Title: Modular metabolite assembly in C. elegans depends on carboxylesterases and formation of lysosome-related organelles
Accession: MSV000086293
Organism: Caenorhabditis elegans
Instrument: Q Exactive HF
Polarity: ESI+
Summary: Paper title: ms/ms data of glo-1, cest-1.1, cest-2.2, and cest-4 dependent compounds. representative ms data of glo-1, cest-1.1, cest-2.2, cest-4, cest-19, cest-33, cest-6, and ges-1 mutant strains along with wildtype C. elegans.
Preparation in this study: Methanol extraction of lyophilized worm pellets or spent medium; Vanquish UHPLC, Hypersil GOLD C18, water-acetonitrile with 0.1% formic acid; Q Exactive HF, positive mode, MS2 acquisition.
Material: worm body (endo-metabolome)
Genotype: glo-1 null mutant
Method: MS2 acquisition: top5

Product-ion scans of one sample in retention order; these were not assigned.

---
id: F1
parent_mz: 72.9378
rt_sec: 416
mz_values: [50.8179, 55.0550, 55.9352, 59.5217, 61.0111, 62.9905, 63.4207, 72.9378]
intensity_values: [12, 440, 162, 27, 54, 30, 15, 999]

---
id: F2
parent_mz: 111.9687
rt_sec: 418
mz_values: [60.9535, 70.0659, 70.9425, 84.0814, 88.9529, 89.0025, 111.9692]
intensity_values: [23, 203, 999, 32, 370, 44, 128]

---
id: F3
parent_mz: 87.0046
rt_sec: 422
mz_values: [53.0030, 55.9352, 58.9616, 59.0497, 67.0550, 69.0706, 72.9378, 74.9984, 77.9993, 87.0046]
intensity_values: [133, 25, 36, 25, 33, 999, 841, 26, 35, 333]

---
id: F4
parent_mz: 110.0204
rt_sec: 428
mz_values: [57.0691, 67.0549, 68.0583, 68.9437, 71.9299, 77.9994, 79.9442, 87.0046, 93.9953, 105.0036]
intensity_values: [42, 96, 144, 46, 39, 178, 45, 999, 52, 56]

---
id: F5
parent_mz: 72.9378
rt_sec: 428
mz_values: [55.0550, 55.9352, 60.2080, 61.0112, 62.3065, 72.9378]
intensity_values: [396, 137, 16, 32, 18, 999]

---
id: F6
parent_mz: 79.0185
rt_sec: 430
mz_values: [51.0237, 53.0031, 53.0394, 53.7947, 55.2859, 56.5851, 56.9656, 57.9356, 58.5054, 61.0114, 62.0191, 63.9985, 67.5106, 69.6055, 72.9378, 74.9383, 76.5159, 77.0390, 79.0219]
intensity_values: [41, 47, 311, 24, 23, 25, 999, 77, 520, 123, 40, 486, 591, 23, 48, 72, 159, 28, 643]

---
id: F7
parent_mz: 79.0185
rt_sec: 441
mz_values: [51.0237, 51.6241, 53.0030, 53.0394, 53.8503, 56.9656, 57.9355, 58.5053, 61.0113, 62.0192, 63.9985, 66.5150, 67.5106, 68.6036, 72.5864, 72.9379, 74.9382, 76.5161, 77.0392, 79.0218]
intensity_values: [69, 20, 60, 393, 22, 999, 50, 419, 142, 34, 358, 21, 670, 21, 23, 53, 68, 115, 47, 569]

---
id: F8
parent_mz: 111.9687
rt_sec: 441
mz_values: [55.9352, 70.0659, 70.9425, 76.9363, 84.0814, 88.9529, 89.0026, 98.0077, 111.9687]
intensity_values: [27, 243, 999, 21, 35, 381, 56, 34, 98]

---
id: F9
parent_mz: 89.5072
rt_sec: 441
mz_values: [55.9352, 60.9583, 68.9529, 69.9762, 71.9300, 72.0450, 72.0815, 72.9378, 75.9453, 77.9992, 87.0046]
intensity_values: [113, 86, 45, 32, 502, 40, 70, 999, 42, 258, 979]

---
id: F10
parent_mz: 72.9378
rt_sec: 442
mz_values: [53.0394, 55.0551, 55.9352, 58.0422, 59.5219, 61.0110, 61.0217, 62.9905, 71.0297, 72.9378]
intensity_values: [18, 440, 140, 26, 21, 31, 13, 32, 21, 999]

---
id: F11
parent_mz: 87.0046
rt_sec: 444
mz_values: [50.0028, 53.0030, 55.9352, 56.9656, 58.9615, 60.9192, 67.0553, 69.0344, 69.0706, 72.9378, 77.9991, 80.1154, 87.0046]
intensity_values: [21, 114, 33, 28, 38, 22, 23, 29, 999, 725, 21, 29, 252]

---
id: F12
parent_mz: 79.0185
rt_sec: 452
mz_values: [51.0237, 53.0031, 53.0394, 56.7893, 56.9656, 57.9356, 58.5054, 59.0071, 61.0114, 62.0194, 63.9985, 67.5106, 68.0125, 72.9379, 74.9383, 76.2441, 76.5158, 77.0394, 79.0219]
intensity_values: [68, 70, 365, 26, 999, 96, 523, 29, 153, 41, 550, 719, 30, 36, 42, 32, 275, 51, 716]

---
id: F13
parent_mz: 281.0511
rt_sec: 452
mz_values: [91.0580, 170.1848, 214.8416, 265.0202, 267.0002, 281.0511]
intensity_values: [81, 79, 79, 118, 160, 999]

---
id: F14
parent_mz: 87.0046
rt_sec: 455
mz_values: [53.0030, 55.9350, 58.9615, 59.0499, 69.0706, 71.9526, 72.9378, 73.9483, 77.9995, 87.0045]
intensity_values: [98, 48, 37, 32, 999, 31, 712, 37, 91, 204]

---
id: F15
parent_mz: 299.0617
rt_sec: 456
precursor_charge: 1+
mz_values: [74.0110, 92.0307, 141.0768, 194.9552, 211.8973, 281.0501, 299.0623]
intensity_values: [57, 145, 72, 70, 63, 116, 999]

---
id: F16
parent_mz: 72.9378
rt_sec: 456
mz_values: [55.0550, 55.9352, 56.2763, 57.0155, 57.8624, 58.0423, 59.5220, 61.0113, 61.6935, 72.9378]
intensity_values: [497, 165, 18, 20, 19, 20, 26, 20, 19, 999]

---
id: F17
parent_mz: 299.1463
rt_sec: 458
mz_values: [60.8888, 71.8813, 169.0839, 281.0497, 299.1462]
intensity_values: [23, 20, 27, 64, 999]

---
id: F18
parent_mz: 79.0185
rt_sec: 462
mz_values: [51.0238, 53.0030, 53.0394, 56.9656, 57.9357, 58.5054, 59.8663, 60.3562, 61.0115, 62.0192, 62.9908, 63.9985, 67.5107, 74.9382, 76.5159, 77.0392, 79.0219]
intensity_values: [75, 78, 381, 999, 70, 497, 20, 23, 122, 32, 25, 555, 621, 99, 223, 75, 632]

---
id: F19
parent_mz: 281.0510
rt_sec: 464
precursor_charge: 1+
mz_values: [62.8975, 73.0477, 259.1504, 265.0197, 267.0001, 281.0508]
intensity_values: [68, 90, 64, 182, 163, 999]

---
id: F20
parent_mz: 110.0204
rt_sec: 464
mz_values: [67.0552, 68.0257, 68.0583, 77.9996, 82.0660, 82.0743, 87.0046, 96.0098]
intensity_values: [61, 37, 103, 137, 62, 52, 999, 49]

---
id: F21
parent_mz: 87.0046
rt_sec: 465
mz_values: [53.0029, 56.9657, 58.9614, 59.0499, 67.0548, 69.0706, 72.9378, 77.9993, 87.0046]
intensity_values: [113, 32, 40, 33, 46, 999, 746, 102, 315]

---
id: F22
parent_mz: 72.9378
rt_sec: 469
mz_values: [50.1172, 53.0394, 55.0550, 55.9352, 58.0424, 59.5219, 61.0112, 62.9905, 68.7689, 72.9378]
intensity_values: [15, 31, 494, 158, 15, 50, 20, 21, 15, 999]

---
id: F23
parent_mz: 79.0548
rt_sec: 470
mz_values: [51.0238, 53.0029, 53.0394, 55.0185, 56.9656, 57.9355, 58.5054, 61.0114, 62.0192, 63.9985, 67.5106, 74.9382, 76.5159, 77.0391, 79.0549]
intensity_values: [97, 76, 560, 26, 999, 48, 445, 103, 37, 417, 627, 26, 187, 110, 873]

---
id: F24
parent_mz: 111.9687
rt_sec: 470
mz_values: [70.0658, 70.9425, 84.0814, 88.9529, 89.0025, 111.9688]
intensity_values: [999, 490, 33, 187, 47, 59]

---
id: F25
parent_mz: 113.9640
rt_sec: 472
mz_values: [72.9378, 90.9482, 113.9641]
intensity_values: [999, 341, 141]

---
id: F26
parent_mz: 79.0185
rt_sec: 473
mz_values: [51.0237, 53.0029, 53.0394, 56.9656, 57.9354, 58.0217, 58.5054, 61.0115, 62.0191, 62.9904, 63.4216, 63.9985, 67.5106, 68.0123, 69.7674, 72.9378, 74.9380, 76.5157, 77.0392, 79.0219]
intensity_values: [51, 59, 280, 999, 38, 20, 455, 161, 27, 23, 22, 411, 670, 25, 23, 27, 36, 229, 38, 516]

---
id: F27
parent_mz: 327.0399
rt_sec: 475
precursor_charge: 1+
mz_values: [56.9654, 72.0818, 84.9603, 98.9845, 102.9705, 115.8854, 258.0556, 276.0640, 299.0456, 317.0557, 327.0399]
intensity_values: [42, 44, 999, 350, 77, 48, 227, 216, 180, 419, 326]

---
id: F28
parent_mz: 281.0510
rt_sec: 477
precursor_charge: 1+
mz_values: [55.0220, 72.0218, 72.0816, 73.0476, 130.9877, 156.1993, 188.9220, 244.0655, 265.0202, 266.9994, 281.0514]
intensity_values: [63, 78, 79, 114, 77, 112, 74, 84, 201, 106, 999]

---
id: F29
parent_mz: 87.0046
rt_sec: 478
mz_values: [53.0029, 56.9656, 59.0498, 69.0706, 72.9378, 77.9995, 87.0046]
intensity_values: [67, 29, 31, 999, 556, 61, 171]

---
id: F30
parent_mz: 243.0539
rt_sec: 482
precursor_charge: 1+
mz_values: [56.9656, 80.0126, 84.9604, 115.8686, 153.0581, 171.0692, 185.0488, 187.0644, 189.0801, 197.0492, 215.0591, 216.0770, 233.0697, 233.0932, 243.0541]
intensity_values: [105, 29, 191, 30, 43, 725, 64, 51, 501, 100, 517, 52, 999, 59, 36]

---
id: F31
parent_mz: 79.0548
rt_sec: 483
mz_values: [50.0159, 51.0238, 51.7933, 53.0030, 53.0394, 55.0187, 56.9656, 57.9355, 58.5054, 61.0115, 63.9985, 67.5106, 71.8646, 74.9382, 76.5157, 77.0392, 79.0548]
intensity_values: [27, 101, 12, 22, 576, 15, 439, 23, 198, 63, 202, 337, 12, 19, 100, 67, 999]

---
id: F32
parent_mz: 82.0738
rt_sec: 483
mz_values: [53.0394, 54.0063, 54.0427, 56.9656, 58.9987, 66.0428, 71.0297, 80.0350, 80.0582, 82.0738]
intensity_values: [58, 22, 116, 217, 18, 27, 62, 21, 710, 999]

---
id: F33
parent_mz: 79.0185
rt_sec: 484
mz_values: [51.0237, 53.0031, 53.0394, 55.0185, 56.9656, 57.9355, 58.5054, 61.0114, 62.0191, 63.9985, 67.5106, 74.9380, 76.5158, 77.0391, 79.0218]
intensity_values: [91, 52, 641, 24, 999, 29, 455, 123, 29, 367, 612, 45, 213, 132, 509]

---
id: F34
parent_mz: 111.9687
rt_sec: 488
mz_values: [70.0658, 70.9424, 84.0816, 88.9529, 89.0029, 98.0082, 111.9691]
intensity_values: [347, 999, 41, 369, 121, 46, 117]

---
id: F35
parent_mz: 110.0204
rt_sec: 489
mz_values: [67.0550, 68.0585, 68.9436, 72.9378, 77.9993, 82.0741, 87.0046, 90.9481, 96.0101]
intensity_values: [75, 117, 63, 44, 351, 70, 999, 48, 40]

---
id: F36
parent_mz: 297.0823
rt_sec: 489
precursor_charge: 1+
mz_values: [55.4146, 58.3120, 171.7215, 173.7306, 175.6590, 281.0503, 283.0293]
intensity_values: [89, 102, 126, 122, 148, 999, 723]

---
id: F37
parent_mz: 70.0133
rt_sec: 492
mz_values: [56.9656, 58.5054, 67.5106]
intensity_values: [999, 467, 655]

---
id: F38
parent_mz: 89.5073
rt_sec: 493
mz_values: [55.9353, 60.9585, 68.9527, 71.9301, 72.9378, 75.9459, 77.9994, 87.0046]
intensity_values: [102, 50, 98, 472, 782, 40, 242, 999]

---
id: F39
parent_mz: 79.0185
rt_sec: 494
mz_values: [51.0237, 53.0030, 53.0394, 56.9656, 57.9355, 58.5054, 61.0115, 62.0192, 63.7335, 63.9985, 67.5106, 72.9377, 74.9381, 76.5158, 76.6580, 77.0392, 79.0219]
intensity_values: [57, 52, 282, 999, 68, 304, 183, 34, 21, 453, 674, 22, 36, 206, 23, 32, 474]

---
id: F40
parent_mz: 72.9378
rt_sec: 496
mz_values: [50.0676, 50.2079, 50.2314, 55.0551, 55.4597, 55.9352, 58.0421, 59.5218, 61.0111, 62.9904, 68.5272, 69.3820, 71.0297, 72.9378]
intensity_values: [15, 14, 14, 563, 16, 187, 26, 80, 44, 28, 24, 16, 29, 999]
